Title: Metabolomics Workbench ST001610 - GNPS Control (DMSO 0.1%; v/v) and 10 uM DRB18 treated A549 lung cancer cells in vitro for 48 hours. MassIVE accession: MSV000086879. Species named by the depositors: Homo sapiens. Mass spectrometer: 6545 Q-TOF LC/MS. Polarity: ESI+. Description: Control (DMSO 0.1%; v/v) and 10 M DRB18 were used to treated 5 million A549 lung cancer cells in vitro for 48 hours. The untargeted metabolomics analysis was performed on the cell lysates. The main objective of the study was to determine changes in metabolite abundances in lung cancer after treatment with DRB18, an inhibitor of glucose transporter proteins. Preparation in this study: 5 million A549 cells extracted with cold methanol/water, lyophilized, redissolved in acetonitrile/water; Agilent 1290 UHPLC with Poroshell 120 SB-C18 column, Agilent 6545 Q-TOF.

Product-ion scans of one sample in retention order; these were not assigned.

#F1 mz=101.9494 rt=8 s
strong (>30%): 101.950
weak (<5%): 56.049 60.985 61.005 64.017 71.950 72.986 74.929 75.974 82.023 84.978

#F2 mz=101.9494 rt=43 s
strong (>30%): 101.950
medium (5-30%): 61.008 64.014 71.953
weak (<5%): 60.047 60.077 60.986 75.004 75.933 75.976 93.976

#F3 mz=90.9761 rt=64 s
strong (>30%): 67.029
medium (5-30%): 53.016

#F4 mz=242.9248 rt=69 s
strong (>30%): 106.950
medium (5-30%): 90.979 107.967 177.020

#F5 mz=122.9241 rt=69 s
strong (>30%): 122.924
medium (5-30%): 122.053
weak (<5%): 123.046

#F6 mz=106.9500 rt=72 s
strong (>30%): 106.950
medium (5-30%): 59.940

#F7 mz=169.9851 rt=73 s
strong (>30%): 124.086 169.985
medium (5-30%): 50.044 82.040 83.060 95.062 96.067 97.075 100.070 126.103
weak (<5%): 68.052

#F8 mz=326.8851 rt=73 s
strong (>30%): 184.072 185.959 201.931
medium (5-30%): 124.939 146.980 148.005 149.064 175.115 180.006 186.960 203.052 206.051
weak (<5%): 171.979 185.987

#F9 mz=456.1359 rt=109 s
strong (>30%): 121.050
medium (5-30%): 86.094 97.030 103.129 104.103 122.054 134.977 137.051 157.013 240.863 287.992 297.033 298.027 360.023

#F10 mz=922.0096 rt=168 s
strong (>30%): 921.997
medium (5-30%): 186.076 204.091 468.098 601.095 603.381 790.986
weak (<5%): 484.121 488.421 613.170 615.134

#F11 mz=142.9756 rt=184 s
strong (>30%): 101.950 142.976
medium (5-30%): 85.028 99.969 100.032 100.967 102.012 103.037 104.007 112.928 117.037 125.982 126.021 126.974

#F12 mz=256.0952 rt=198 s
strong (>30%): 256.095
medium (5-30%): 56.049 69.045 74.057 99.984 104.105 109.057 114.054 127.047 136.079 174.990 194.012 194.053 206.093

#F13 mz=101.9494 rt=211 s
strong (>30%): 101.950
medium (5-30%): 64.015 75.974 77.037
weak (<5%): 58.065 58.993 59.047 60.988 71.954 72.985 82.047 84.046 85.065 86.989

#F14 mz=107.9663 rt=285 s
strong (>30%): 107.967
weak (<5%): 50.988 66.017 69.995 80.047 82.040 89.017 94.034

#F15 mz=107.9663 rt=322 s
strong (>30%): 107.966
weak (<5%): 106.065

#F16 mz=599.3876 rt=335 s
strong (>30%): 184.170 216.123 298.200 599.387
medium (5-30%): 84.083 166.158 185.173 299.205 302.190 385.266 407.232 499.295
weak (<5%): 449.197 530.767

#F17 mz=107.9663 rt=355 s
strong (>30%): 107.967
medium (5-30%): 81.072
weak (<5%): 52.990 66.020 67.042 68.981 81.936 82.012

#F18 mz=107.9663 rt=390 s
strong (>30%): 107.966
weak (<5%): 50.988 70.981 81.070 82.939 83.085

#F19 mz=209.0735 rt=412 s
strong (>30%): 55.016 56.965 89.057 105.068 107.047 107.085 123.081 127.955 128.985 138.962 151.043 152.066 152.980 165.089

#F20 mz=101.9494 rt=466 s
strong (>30%): 101.950
medium (5-30%): 61.010 64.016 74.095 75.003 77.038
weak (<5%): 59.047 60.985 75.974 76.998 97.992

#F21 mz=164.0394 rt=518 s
strong (>30%): 164.040
medium (5-30%): 84.959 106.065 131.061
weak (<5%): 105.058 107.069 110.101 116.992 118.055 120.954 121.065 123.081 132.060 137.027

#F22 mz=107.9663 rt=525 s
strong (>30%): 107.967
medium (5-30%): 66.020
weak (<5%): 64.978 67.052 69.073 81.067 83.084

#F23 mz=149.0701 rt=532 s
strong (>30%): 149.070
medium (5-30%): 107.966 110.008 111.010 121.011 123.079 140.010
weak (<5%): 82.942 92.925 109.943 123.965 131.958 132.073 134.046

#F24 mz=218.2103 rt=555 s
strong (>30%): 105.068 113.060 183.102 218.208
medium (5-30%): 57.032 81.070 101.950 109.063 109.107 129.071 146.092 155.107 165.089 202.102

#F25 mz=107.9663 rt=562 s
strong (>30%): 107.966
weak (<5%): 67.058 68.978 81.070 106.072

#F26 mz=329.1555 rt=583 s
strong (>30%): 329.156
medium (5-30%): 289.925 315.180
weak (<5%): 74.098 102.122 107.965 206.144 209.117 259.110 288.040 290.877 311.147 311.180 313.170

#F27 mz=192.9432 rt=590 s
strong (>30%): 107.966 192.944

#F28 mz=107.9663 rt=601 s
strong (>30%): 107.966
weak (<5%): 55.055 66.014 80.057 83.089

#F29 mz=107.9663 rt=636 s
strong (>30%): 107.967
weak (<5%): 55.056 67.020 69.070 81.070 91.051 92.996

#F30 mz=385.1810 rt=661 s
strong (>30%): 385.181
weak (<5%): 74.095 80.047 97.063 102.128 122.023 122.095 135.046 170.119 255.120 353.191 356.877 369.188 371.320

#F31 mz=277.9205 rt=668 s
strong (>30%): 107.966 192.943 277.921
medium (5-30%): 101.062 115.077 122.097 243.123
weak (<5%): 125.059 195.097 201.109 241.196 260.148 263.128 263.147

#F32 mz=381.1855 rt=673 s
strong (>30%): 381.186
weak (<5%): 74.098 122.077 123.099 141.087 171.095 209.072 235.170 341.028 341.153 341.844 364.911 365.215 366.187

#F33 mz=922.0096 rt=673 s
strong (>30%): 886.265 922.006
medium (5-30%): 73.086 517.247 646.347 648.231 682.957 689.960 695.925 762.929 808.962 837.406 863.138 883.083

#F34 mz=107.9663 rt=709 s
strong (>30%): 107.966
weak (<5%): 79.014 81.067

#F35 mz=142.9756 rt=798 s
strong (>30%): 101.950 142.975
medium (5-30%): 85.065 87.968 97.964 99.079 99.967 113.016 116.951 117.094 124.081 125.053 127.074 127.975

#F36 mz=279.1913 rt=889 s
strong (>30%): 121.100 279.192
medium (5-30%): 55.053 69.034 73.063 81.068 95.084 109.097 123.081 133.102 137.096 197.084 209.074 221.108

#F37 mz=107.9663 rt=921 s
strong (>30%): 107.966
weak (<5%): 69.071 81.068

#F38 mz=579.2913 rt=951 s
strong (>30%): 59.049 74.097 86.096 97.065 107.968 122.097 123.041 123.081 251.121 267.111 279.196 301.141 363.142 395.202

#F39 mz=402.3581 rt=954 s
strong (>30%): 88.111 102.128 109.101 137.090 241.143 251.127 337.264 349.267 351.252 354.261 367.243 367.288 384.242 385.220

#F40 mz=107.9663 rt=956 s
strong (>30%): 107.967
weak (<5%): 66.019 81.070 91.052

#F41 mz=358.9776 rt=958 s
strong (>30%): 116.052
medium (5-30%): 72.081 74.095 88.021 107.967 163.074 211.961 213.960 358.979
weak (<5%): 55.054 97.065 99.043 117.056

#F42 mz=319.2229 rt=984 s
strong (>30%): 69.069 71.086 74.097 81.069 85.065 95.083 109.064 111.084 115.074 123.038 123.078 137.090 207.132 319.218

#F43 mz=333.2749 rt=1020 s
strong (>30%): 81.069 333.275
medium (5-30%): 70.065 85.101 99.078 101.059 109.063 111.080 121.100 123.080 131.069 151.108 179.140 193.120

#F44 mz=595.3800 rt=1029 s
strong (>30%): 595.378
medium (5-30%): 122.095
weak (<5%): 214.790 271.141 349.203 367.246 380.173 389.249 404.402 522.344 563.509 578.350 579.511 590.854

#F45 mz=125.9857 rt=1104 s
strong (>30%): 55.934 84.959 96.962 97.004
medium (5-30%): 79.014 81.069 85.971 98.958
weak (<5%): 59.049 76.998 85.065 95.011 109.024 111.014

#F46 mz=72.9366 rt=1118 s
strong (>30%): 53.020 57.033 58.065 59.073 72.938
medium (5-30%): 55.054 55.934 56.051 56.964 57.071 58.994 60.514 64.005 65.966

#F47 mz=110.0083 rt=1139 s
strong (>30%): 71.929 72.937
medium (5-30%): 66.018 67.055 68.982 69.933 69.992 70.941 70.978 81.937 84.960 92.999 94.990
weak (<5%): 54.950

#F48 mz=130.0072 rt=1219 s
strong (>30%): 130.007
medium (5-30%): 84.959 85.945 86.019 88.014 88.980 99.923 101.947 102.995 103.955
weak (<5%): 58.026 97.971 104.994 113.938

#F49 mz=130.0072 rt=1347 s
strong (>30%): 88.981
medium (5-30%): 56.943 57.068 58.028 60.986 84.960 86.016 88.015 88.932 88.951 90.903 90.976 101.949 104.006

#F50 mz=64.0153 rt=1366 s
strong (>30%): 64.015
medium (5-30%): 53.019 53.520
weak (<5%): 56.966 62.021

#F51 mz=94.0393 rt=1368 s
strong (>30%): 94.039
medium (5-30%): 68.982
weak (<5%): 53.016 65.963 67.027 74.998 77.015

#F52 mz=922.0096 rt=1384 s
strong (>30%): 922.005
weak (<5%): 265.187 789.971

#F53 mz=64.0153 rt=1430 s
strong (>30%): 64.016
medium (5-30%): 53.019 53.518
weak (<5%): 56.964

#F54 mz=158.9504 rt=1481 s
strong (>30%): 112.954 116.976 128.951 142.976 144.023
medium (5-30%): 60.985 72.984 96.961 99.921 101.950 115.956 125.984 126.974 141.954

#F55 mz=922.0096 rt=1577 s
strong (>30%): 922.000
weak (<5%): 255.114 780.891

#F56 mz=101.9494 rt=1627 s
strong (>30%): 101.950
medium (5-30%): 60.985 75.974
weak (<5%): 61.004 64.014 72.986 75.001

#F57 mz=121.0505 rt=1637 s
strong (>30%): 121.049
medium (5-30%): 81.936 93.013 107.071
weak (<5%): 60.988 91.043 95.041

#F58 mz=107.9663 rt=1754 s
strong (>30%): 107.966
medium (5-30%): 53.036 78.996 81.937 91.019
weak (<5%): 59.028 61.920 66.019 68.987 76.007 78.972 79.043 82.942

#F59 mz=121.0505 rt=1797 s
strong (>30%): 121.051
medium (5-30%): 55.018 105.031
weak (<5%): 94.041 104.010

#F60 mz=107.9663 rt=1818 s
strong (>30%): 107.966
medium (5-30%): 78.994 81.937 90.989
weak (<5%): 51.982 66.019 68.995 79.941 80.050 80.939 82.941 91.003 92.996 93.031

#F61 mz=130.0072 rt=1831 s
strong (>30%): 130.008
medium (5-30%): 84.960 86.019 88.952 101.948 103.957
weak (<5%): 72.938 74.923 88.981 96.941 103.928 104.069 111.080 113.956
